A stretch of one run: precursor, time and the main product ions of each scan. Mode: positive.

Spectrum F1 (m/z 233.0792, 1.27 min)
[(152.071 100) (233.079 75) (84.959 44) (110.061 30) (132.101 24) (187.144 20) (125.988 17) (86.095 11) (100.992 10) (153.072 8) (146.998 7) (102.970 7) (144.000 7) (152.040 7)]

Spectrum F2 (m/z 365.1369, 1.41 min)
[(365.138 100) (329.171 16) (243.107 15) (230.141 13) (305.034 12) (281.152 10) (142.078 9) (346.742 9) (208.025 9) (99.080 9) (157.097 9) (217.070 8) (263.022 8) (86.096 8)]

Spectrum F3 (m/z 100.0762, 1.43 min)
[(100.075 100) (99.010 11) (98.985 11) (99.042 5)]

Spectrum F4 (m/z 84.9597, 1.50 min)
[(84.960 100) (84.077 15) (85.177 5)]

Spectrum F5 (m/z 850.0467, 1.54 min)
[(808.002 100) (809.005 38) (245.935 24) (451.949 13) (228.911 11) (227.925 10) (299.926 7) (543.960 7) (675.989 7) (246.922 7) (431.934 7) (563.962 7) (224.957 6) (695.996 6)]

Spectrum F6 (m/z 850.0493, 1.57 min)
[(808.003 100) (809.002 27) (675.977 22) (227.927 14) (236.959 9) (695.987 9) (228.910 8) (543.973 7) (693.992 7) (254.976 7) (359.154 6) (234.961 6) (328.966 5) (523.957 5)]

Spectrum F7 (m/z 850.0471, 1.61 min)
[(808.004 100) (809.018 20) (850.052 12) (543.968 11) (245.936 10) (249.902 10) (675.980 9) (247.937 9) (248.911 8) (246.925 8) (563.964 8) (212.913 7) (205.924 7) (753.542 6)]

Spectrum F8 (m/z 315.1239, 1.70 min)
[(149.060 100) (105.033 27) (150.064 11) (77.039 5)]

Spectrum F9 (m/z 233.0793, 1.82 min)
[(233.081 100) (84.960 42) (143.997 21) (125.986 19) (162.010 12) (162.970 10) (215.023 10) (208.978 10) (172.106 8) (143.012 7) (150.035 7) (225.043 7) (85.027 7) (128.107 7)]

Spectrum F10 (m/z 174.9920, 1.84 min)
[(84.959 100) (165.008 50) (101.061 23) (130.070 22) (149.014 19) (87.030 18) (134.060 17) (148.992 16) (114.945 15) (134.954 14) (128.073 13) (148.002 13) (128.024 13) (174.996 13)]

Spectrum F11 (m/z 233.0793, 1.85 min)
[(84.959 100) (233.080 95) (144.959 16) (162.974 14) (145.024 14) (191.969 11) (101.072 10) (223.985 10) (84.079 9) (143.999 9) (197.087 9) (211.012 9) (197.017 9) (204.944 8)]

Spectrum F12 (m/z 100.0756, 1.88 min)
[(100.076 100) (80.993 12) (82.073 11)]

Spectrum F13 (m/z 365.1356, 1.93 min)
[(365.133 100) (347.182 21) (156.885 12) (131.001 12) (139.012 12) (154.086 11) (270.075 10) (311.175 10) (324.096 10) (188.088 10) (183.018 9) (247.048 9) (99.046 9) (206.997 9)]

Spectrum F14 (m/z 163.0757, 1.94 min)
[(84.960 100) (163.079 65) (105.032 39) (127.071 16) (83.050 12) (116.961 11) (144.043 11) (103.074 9) (120.079 9) (117.959 8) (140.041 8) (121.073 8) (161.015 7) (102.976 7)]

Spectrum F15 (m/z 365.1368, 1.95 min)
[(365.139 100) (329.173 16) (281.159 12) (157.132 8) (167.027 7) (149.031 7) (243.101 6) (152.119 5) (233.076 5) (125.096 5) (247.939 5) (204.065 5) (202.028 4) (100.968 4)]

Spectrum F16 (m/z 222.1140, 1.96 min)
[(176.107 100) (222.116 38) (177.108 31) (118.940 25) (84.959 20) (120.082 17) (145.019 17) (149.011 13) (179.023 13) (105.032 12) (131.003 10) (136.954 10) (113.968 10) (139.011 10)]

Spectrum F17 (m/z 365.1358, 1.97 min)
[(365.137 100) (329.170 14) (281.148 11) (188.098 9) (220.059 7) (153.080 6) (214.928 6) (311.161 6) (132.108 6) (328.135 5) (86.096 5) (170.076 5) (184.956 5) (266.057 5)]

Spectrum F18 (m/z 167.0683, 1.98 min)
[(84.960 100) (125.984 42) (167.065 34) (120.082 23) (108.042 22) (144.001 18) (155.011 18) (125.087 18) (85.892 17) (88.022 16) (124.050 16) (117.016 14) (125.078 13) (112.994 12)]

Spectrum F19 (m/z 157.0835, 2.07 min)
[(157.083 100) (95.085 15) (111.040 13) (111.082 13) (128.947 12) (79.055 11) (143.073 9) (110.976 8) (119.035 4)]

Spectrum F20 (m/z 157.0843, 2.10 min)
[(157.085 100) (97.972 20) (115.010 16) (101.026 13) (106.997 7)]

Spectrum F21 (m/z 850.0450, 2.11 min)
[(808.000 100) (809.001 19) (850.049 14) (675.978 12) (245.939 10) (810.009 9) (248.918 7) (299.930 7) (228.912 7) (543.962 6) (212.916 5) (808.945 5) (518.485 5) (247.927 5)]

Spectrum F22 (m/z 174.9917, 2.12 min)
[(84.960 100) (130.998 37) (87.026 22) (88.047 19) (87.958 17) (141.087 17) (158.098 17) (97.028 16) (116.030 16) (134.943 16) (157.122 15) (77.006 14) (98.095 13) (110.979 13)]

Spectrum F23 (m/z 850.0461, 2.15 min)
[(808.001 100) (809.010 15) (563.971 11) (675.989 11) (543.968 10) (472.963 8) (167.935 8) (175.987 6) (245.936 6) (227.931 6) (552.994 6) (429.941 5) (246.920 5) (451.962 5)]

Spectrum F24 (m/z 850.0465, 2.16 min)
[(808.002 100) (809.011 14) (675.988 10) (850.044 9) (228.912 8) (164.961 6) (244.926 5) (341.938 5) (328.972 5) (227.929 4) (232.917 4) (543.954 4) (563.963 4)]

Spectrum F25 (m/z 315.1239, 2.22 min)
[(149.059 100) (105.033 26) (150.065 17)]

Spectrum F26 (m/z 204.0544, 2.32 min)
[(84.960 100) (163.031 22) (181.038 17) (102.971 15) (146.004 13) (81.073 12) (163.007 11) (86.957 10) (197.014 10) (79.056 9) (120.977 9) (145.016 9) (144.991 8) (161.059 8)]

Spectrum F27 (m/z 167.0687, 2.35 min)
[(84.959 100) (125.985 16) (151.073 12) (130.962 11) (120.077 10) (153.036 9) (91.054 9) (82.068 9) (127.982 9) (126.987 8) (143.995 8) (102.974 8) (154.023 8) (100.990 7)]

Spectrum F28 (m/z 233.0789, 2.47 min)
[(233.079 100) (214.151 19) (159.063 17) (105.032 16) (208.973 15) (169.019 13) (225.991 13) (200.237 12) (86.095 12) (125.984 12) (95.087 12) (177.053 12) (173.081 11) (150.981 10)]

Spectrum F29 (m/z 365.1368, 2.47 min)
[(365.136 100) (122.058 20) (203.137 17) (281.141 16) (311.163 15) (282.156 15) (329.176 14) (233.078 11) (155.010 10) (319.089 9) (84.081 9) (177.006 8) (288.989 8) (152.067 8)]

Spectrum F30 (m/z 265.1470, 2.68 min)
[(120.081 100) (265.150 14) (121.084 11) (177.055 6) (103.053 6) (119.085 5) (145.029 4)]

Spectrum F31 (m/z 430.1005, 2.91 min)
[(240.023 100) (198.012 69) (242.020 22) (155.006 17) (200.009 14) (241.027 12) (191.085 8) (157.002 8) (199.015 7) (174.057 6) (156.001 6) (128.053 4)]

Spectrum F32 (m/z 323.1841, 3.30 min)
[(323.185 100) (165.091 11) (321.166 9) (107.085 8) (305.171 8) (307.193 8) (153.092 7) (107.050 6) (77.041 6) (201.048 6) (111.118 6) (99.046 6) (95.043 6) (151.113 6)]

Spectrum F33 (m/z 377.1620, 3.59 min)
[(258.102 100) (179.002 21) (160.991 18) (197.012 15) (215.024 12) (197.084 9) (105.034 9) (295.088 6) (259.104 5)]

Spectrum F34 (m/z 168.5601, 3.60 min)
[(105.033 100) (155.039 11) (77.039 10) (112.991 9) (160.993 9) (109.098 7) (106.039 6) (154.082 5) (115.012 5) (82.071 5) (146.977 4) (166.057 4)]

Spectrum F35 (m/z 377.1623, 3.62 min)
[(258.101 100) (179.002 22) (215.021 16) (197.085 16) (160.992 15) (197.013 13) (140.016 9) (105.032 9) (375.204 9) (107.083 8) (182.027 7) (149.062 7) (133.103 6) (360.269 6)]

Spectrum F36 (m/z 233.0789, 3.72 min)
[(233.081 100) (105.038 8) (211.117 8) (219.082 8) (175.091 7) (189.133 7) (119.063 7) (195.083 7) (107.064 6) (120.079 6) (147.116 6) (169.080 6) (223.104 6) (141.015 6)]

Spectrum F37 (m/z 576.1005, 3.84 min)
[(160.043 100) (105.034 64) (261.108 32) (195.994 28) (295.028 26) (114.036 26) (337.105 20) (197.990 14) (573.310 11) (357.155 11) (161.046 11) (115.041 10) (202.085 10) (131.087 10)]

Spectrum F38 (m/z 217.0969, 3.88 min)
[(217.100 100) (120.935 22) (102.926 20) (132.091 17) (177.091 16) (161.137 16) (215.041 15) (120.081 14) (77.037 14) (191.035 14) (185.104 14) (195.069 14) (147.000 13) (149.058 13)]

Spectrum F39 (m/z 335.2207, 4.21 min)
[(335.222 100) (333.207 22) (280.198 11) (333.168 10) (149.061 10) (150.066 6) (119.087 4) (135.082 4) (188.152 4) (319.193 4) (279.238 4) (219.088 3) (291.186 3) (255.712 3)]

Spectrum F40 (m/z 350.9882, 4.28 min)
[(350.986 100) (349.210 97) (99.043 67) (133.100 54) (348.991 50) (161.105 42) (167.072 35) (201.051 32) (272.984 31) (98.985 30) (331.194 29) (292.108 27) (182.157 25) (121.091 24)]

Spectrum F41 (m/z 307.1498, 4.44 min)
[(245.071 100) (263.080 100) (125.098 39) (171.037 37) (209.048 34) (97.102 32) (227.060 28) (298.140 26) (307.151 26) (189.046 22) (177.124 21) (148.074 20) (133.104 19) (194.117 19)]

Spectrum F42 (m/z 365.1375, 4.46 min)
[(365.141 100) (211.099 21) (363.215 13) (107.086 13) (187.069 11) (210.147 10) (149.097 10) (121.101 10) (134.986 10) (144.080 9) (317.225 9) (223.119 9) (317.172 8) (194.118 8)]

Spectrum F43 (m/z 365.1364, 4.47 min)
[(365.139 100) (180.991 17) (123.119 14) (255.060 12) (109.072 11) (363.241 11) (347.226 10) (162.981 9) (133.101 9) (163.043 9) (237.050 9) (363.181 9) (363.225 8) (363.308 8)]

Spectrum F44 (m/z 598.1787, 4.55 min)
[(160.044 100) (428.086 23) (195.997 21) (295.028 17) (595.313 12) (454.066 11) (472.074 10) (114.037 9) (128.054 9) (161.046 8) (430.081 6) (174.058 5) (227.129 5) (415.231 5)]

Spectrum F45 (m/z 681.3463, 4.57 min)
[(681.346 100) (365.134 19) (267.118 13) (337.110 13) (227.131 13) (493.247 11) (415.230 10) (159.120 10) (163.112 9) (679.391 9) (119.049 9) (395.227 9) (679.469 8) (363.175 8)]

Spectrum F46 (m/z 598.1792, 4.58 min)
[(160.043 100) (195.995 24) (295.029 20) (114.037 19) (428.085 16) (174.059 16) (128.053 13) (197.995 12) (472.075 11) (161.046 11) (168.001 11) (454.065 10) (430.083 8) (429.087 7)]

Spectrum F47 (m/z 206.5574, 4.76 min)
[(105.034 100) (77.037 16) (160.991 15) (197.011 15) (106.038 13) (179.001 12) (195.045 6) (180.006 5) (117.000 5) (95.047 5) (105.072 4) (148.088 4) (148.989 4) (167.970 4)]

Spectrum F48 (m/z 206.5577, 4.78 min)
[(105.034 100) (179.002 44) (160.994 22) (197.014 18) (95.049 13) (77.032 10) (195.048 10) (182.999 9) (136.089 6) (148.910 6) (106.037 6) (180.012 6) (169.103 5) (117.006 5)]

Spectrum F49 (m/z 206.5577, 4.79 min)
[(105.034 100) (179.003 37) (197.015 22) (160.991 18) (81.032 10) (77.039 8) (204.057 6) (150.988 5) (106.037 5) (117.002 5)]

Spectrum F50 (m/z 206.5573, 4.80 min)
[(105.034 100) (179.003 14) (197.014 14) (106.037 10) (195.048 6) (160.994 6) (187.123 5) (150.982 5) (109.101 4)]

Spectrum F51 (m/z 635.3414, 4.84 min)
[(337.104 100) (635.341 75) (338.108 21) (319.225 13) (320.228 9) (249.108 8) (447.228 7) (109.099 7) (633.357 7) (107.092 6) (227.129 6) (337.238 6) (633.441 6) (99.082 6)]

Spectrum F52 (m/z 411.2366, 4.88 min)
[(411.236 100) (105.033 14) (121.097 12) (149.058 11) (173.130 11) (133.103 10) (392.282 9) (116.092 9) (99.045 9) (191.103 9) (201.012 8) (137.100 8) (169.102 8) (179.149 7)]

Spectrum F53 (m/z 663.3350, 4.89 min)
[(663.335 100) (249.108 14) (211.098 5) (475.229 4) (209.116 4) (337.111 4) (227.129 4) (250.114 4) (97.030 4) (295.225 3) (289.148 3) (85.028 3) (145.050 3) (149.062 3)]

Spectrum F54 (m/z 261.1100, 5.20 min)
[(261.113 100) (154.081 15) (141.963 14) (203.176 13) (112.993 13) (117.097 13) (141.078 13) (159.971 13) (229.077 13) (233.040 13) (243.209 12) (132.964 12) (163.156 11) (109.942 10)]

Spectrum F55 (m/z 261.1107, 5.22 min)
[(261.110 100) (162.131 16) (243.227 14) (95.084 13) (218.147 12) (139.118 11) (135.124 10) (225.150 10) (250.133 10) (79.053 9) (145.092 9) (198.016 9) (227.163 9) (202.163 7)]

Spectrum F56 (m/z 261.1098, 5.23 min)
[(261.114 100) (109.105 10) (259.291 10) (174.984 9) (233.208 9) (243.195 8) (189.049 8) (83.087 7) (227.167 7) (248.117 7) (201.172 6) (169.098 6) (247.016 6) (81.068 5)]

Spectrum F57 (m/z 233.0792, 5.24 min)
[(233.082 100) (219.095 21) (107.083 12) (83.050 12) (173.102 11) (222.122 11) (169.085 11) (114.985 10) (197.008 10) (164.078 9) (115.055 7) (193.928 7) (105.032 7) (165.066 7)]

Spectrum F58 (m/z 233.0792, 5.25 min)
[(233.080 100) (179.106 18) (193.032 17) (105.024 15) (191.978 14) (144.044 13) (218.137 12) (201.120 11) (85.100 10) (179.136 10) (183.068 10) (197.023 9) (113.093 8) (176.080 3)]

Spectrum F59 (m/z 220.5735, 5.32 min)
[(105.033 100) (77.037 30) (179.005 26) (81.033 18) (215.023 18) (160.990 14) (106.037 13) (197.010 10) (117.001 9) (150.984 9) (121.066 8) (110.955 8) (179.068 8) (167.109 7)]

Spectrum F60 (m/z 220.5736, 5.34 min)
[(105.034 100) (215.022 30) (179.000 23) (150.985 23) (82.982 18) (82.068 17) (121.101 16) (141.094 15) (209.065 15) (84.051 14) (187.117 14) (108.976 13) (168.997 13) (150.003 13)]

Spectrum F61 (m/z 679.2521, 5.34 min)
[(337.106 100) (365.137 63) (338.109 20) (366.140 13) (339.112 5) (335.218 4)]

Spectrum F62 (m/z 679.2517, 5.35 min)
[(337.105 100) (365.137 73) (338.111 13) (366.141 10) (335.220 4)]

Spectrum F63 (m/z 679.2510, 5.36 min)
[(337.105 100) (365.137 52) (338.110 15) (366.135 10) (677.417 6) (337.209 5)]

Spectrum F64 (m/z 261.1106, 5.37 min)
[(261.112 100) (107.086 19) (245.227 14) (242.074 13) (201.022 10) (215.017 10) (249.146 9) (95.085 9) (215.203 9) (175.049 8) (207.142 8) (240.015 8) (121.109 8) (131.084 8)]

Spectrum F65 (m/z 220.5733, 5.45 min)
[(105.034 100) (161.096 29) (106.037 25) (197.014 25) (179.003 20) (160.993 16) (215.025 11) (163.075 9) (95.047 8) (194.973 7) (151.981 6) (117.003 6) (105.056 6) (101.058 5)]

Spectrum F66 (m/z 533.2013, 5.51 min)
[(362.129 100) (105.034 39) (163.076 35) (301.111 22) (503.140 16) (160.991 15) (363.133 11) (197.013 11) (179.002 9) (215.024 6) (399.114 6) (504.142 4) (521.149 4)]

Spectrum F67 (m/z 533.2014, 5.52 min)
[(362.129 100) (105.034 44) (163.076 30) (301.110 19) (503.137 15) (363.132 10) (179.002 10) (160.991 8) (399.110 8) (197.013 7) (504.145 5) (215.021 5) (106.037 5) (164.079 4)]

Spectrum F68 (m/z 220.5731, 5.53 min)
[(105.034 100) (179.003 33) (160.990 32) (215.021 24) (106.036 21) (77.038 18) (197.016 16) (163.080 15) (168.997 9) (78.040 9) (95.013 8) (218.066 7) (155.010 7) (202.986 7)]

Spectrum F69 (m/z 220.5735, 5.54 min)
[(105.033 100) (160.992 35) (215.026 27) (163.079 21) (197.010 21) (95.048 17) (179.000 12) (81.070 12) (77.040 11) (116.997 10) (165.995 9) (216.025 8) (191.051 7) (151.022 7)]

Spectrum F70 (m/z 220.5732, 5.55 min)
[(105.034 100) (179.000 40) (197.011 29) (77.039 20) (160.993 18) (106.036 18) (215.023 12) (163.077 12) (117.003 11) (168.998 9) (166.993 9) (132.971 8) (95.047 7) (209.063 6)]

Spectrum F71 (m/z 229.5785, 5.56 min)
[(105.033 100) (160.991 40) (215.022 39) (197.010 38) (179.002 31) (209.061 19) (117.001 17) (77.040 13) (218.071 11) (163.073 8) (200.063 7) (191.056 6) (95.053 5) (203.074 5)]

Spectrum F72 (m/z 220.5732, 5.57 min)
[(105.033 100) (215.023 25) (197.014 18) (163.077 17) (179.000 15) (209.063 8) (77.038 8) (160.991 7) (106.037 7) (111.115 4)]

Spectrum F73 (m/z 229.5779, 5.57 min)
[(105.032 100) (160.992 62) (179.002 56) (215.021 44) (77.037 33) (197.011 25) (209.065 18) (200.065 12) (95.055 11) (101.018 11) (125.839 10) (128.872 10) (99.040 10) (156.969 10)]

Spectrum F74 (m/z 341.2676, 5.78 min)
[(341.267 100) (163.076 46) (105.034 23) (164.078 7) (264.276 3) (139.110 3) (78.040 2) (93.070 2) (272.166 2) (106.039 2) (321.243 2) (109.091 2) (171.027 2) (196.036 2)]

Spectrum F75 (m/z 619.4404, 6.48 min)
[(619.439 100) (617.411 5) (245.937 5) (267.939 4) (227.929 3) (455.992 3) (125.993 3) (265.944 3) (331.951 3) (393.974 3) (269.937 2) (540.004 2) (558.021 2) (89.061 2)]

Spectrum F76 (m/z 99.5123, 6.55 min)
[(97.009 100) (88.004 86) (83.997 40) (98.006 34) (92.010 21) (88.025 18) (87.004 17) (97.858 15) (79.999 13) (79.000 12) (96.009 8)]

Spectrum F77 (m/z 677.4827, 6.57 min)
[(677.480 100) (337.107 11) (365.135 6) (675.441 4) (674.472 3) (149.135 2) (133.096 2) (164.152 2) (188.140 2) (139.075 2) (333.242 2) (397.234 2) (80.947 2) (97.069 2)]

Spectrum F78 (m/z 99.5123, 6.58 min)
[(97.010 100) (88.004 67) (87.004 37) (78.998 26) (88.998 25) (88.018 23) (98.003 22) (84.918 15) (90.948 9) (82.064 4)]

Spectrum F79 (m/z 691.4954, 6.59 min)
[(691.492 100) (227.141 10) (119.088 7) (688.459 7) (503.347 7) (637.429 6) (689.473 6) (689.441 6) (275.193 6) (353.213 6) (153.098 5) (181.120 5) (457.283 5) (689.309 4)]

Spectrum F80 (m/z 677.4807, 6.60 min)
[(677.481 100) (365.134 17) (337.104 8) (163.074 5) (597.947 5) (565.346 4) (202.131 4) (85.064 4) (93.069 3) (137.127 3) (143.846 3) (675.445 3) (658.489 3) (118.085 3)]

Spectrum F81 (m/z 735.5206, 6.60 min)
[(735.524 100) (184.070 14) (733.451 9) (731.440 8) (185.132 7) (227.127 6) (356.802 5) (729.739 5) (86.095 5) (365.134 5) (277.127 5) (339.243 5) (285.213 5) (340.171 5)]

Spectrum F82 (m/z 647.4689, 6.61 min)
[(647.469 100) (337.107 28) (338.108 7) (644.451 5) (645.411 5) (99.079 4) (321.226 3) (247.203 3) (645.462 3) (195.105 3) (155.113 3) (413.311 3) (634.365 3) (233.199 3)]

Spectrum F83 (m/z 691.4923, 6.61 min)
[(691.498 100) (125.093 7) (135.120 6) (81.068 5) (147.119 5) (569.125 5) (133.099 5) (689.499 5) (531.350 4) (626.511 4) (689.406 4) (221.086 4) (245.860 4) (687.450 4)]

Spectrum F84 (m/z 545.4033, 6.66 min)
[(545.402 100) (245.135 5) (89.062 4) (277.226 4) (247.935 4) (542.388 4) (93.069 4) (109.097 4) (85.029 3) (519.750 3) (189.167 3) (515.028 3) (375.165 3) (542.483 3)]

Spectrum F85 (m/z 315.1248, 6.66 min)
[(149.060 100) (105.034 21) (81.070 10) (150.066 9) (151.075 5)]

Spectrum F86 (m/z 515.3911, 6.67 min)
[(515.392 100) (513.368 8) (513.398 8) (201.129 7) (179.082 6) (119.087 5) (229.133 5) (123.085 5) (217.126 5) (107.087 4) (185.109 4) (259.143 4) (299.168 4) (137.091 4)]

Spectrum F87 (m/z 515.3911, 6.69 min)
[(515.389 100) (95.088 6) (513.386 6) (494.366 6) (349.668 5) (181.051 4) (147.114 4) (173.135 4) (248.211 4) (137.059 4) (151.978 4) (356.300 4) (512.796 4) (83.051 3)]

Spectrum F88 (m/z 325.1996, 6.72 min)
[(325.200 100) (323.260 14) (235.205 11) (217.891 11) (273.253 10) (209.153 9) (266.707 8) (104.023 8) (179.182 8) (205.158 8) (177.169 8) (323.145 8) (97.105 7) (187.080 7)]

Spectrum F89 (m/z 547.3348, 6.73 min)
[(263.047 100) (545.400 95) (487.297 89) (375.171 79) (431.235 71) (488.311 39) (319.110 35) (432.236 16) (183.077 15) (165.070 15) (376.183 14) (320.116 11) (377.186 10) (489.301 9)]

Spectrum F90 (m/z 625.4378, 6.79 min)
[(622.026 100) (623.032 39) (445.377 23) (245.936 18) (131.962 11) (95.085 10) (622.413 10) (204.976 9) (385.349 9) (427.358 9) (212.916 9) (558.010 9) (446.369 8) (475.993 8)]

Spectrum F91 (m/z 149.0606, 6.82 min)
[(149.061 100) (105.030 38) (97.560 13) (103.655 8) (147.546 6)]

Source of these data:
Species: Homo sapiens
Instrument: maXis
Preparation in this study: Stool extracted with ethanol/methanol, diluted 2x, injected in 50% MeOH. Bruker maXis Impact, C18 reversed-phase UHPLC, positive-mode LC-MS/MS.
Sample: treatment: antibiotic use within <1 week; clinical group: vaginal birth; extract: 90% EtOH; material: stool
Data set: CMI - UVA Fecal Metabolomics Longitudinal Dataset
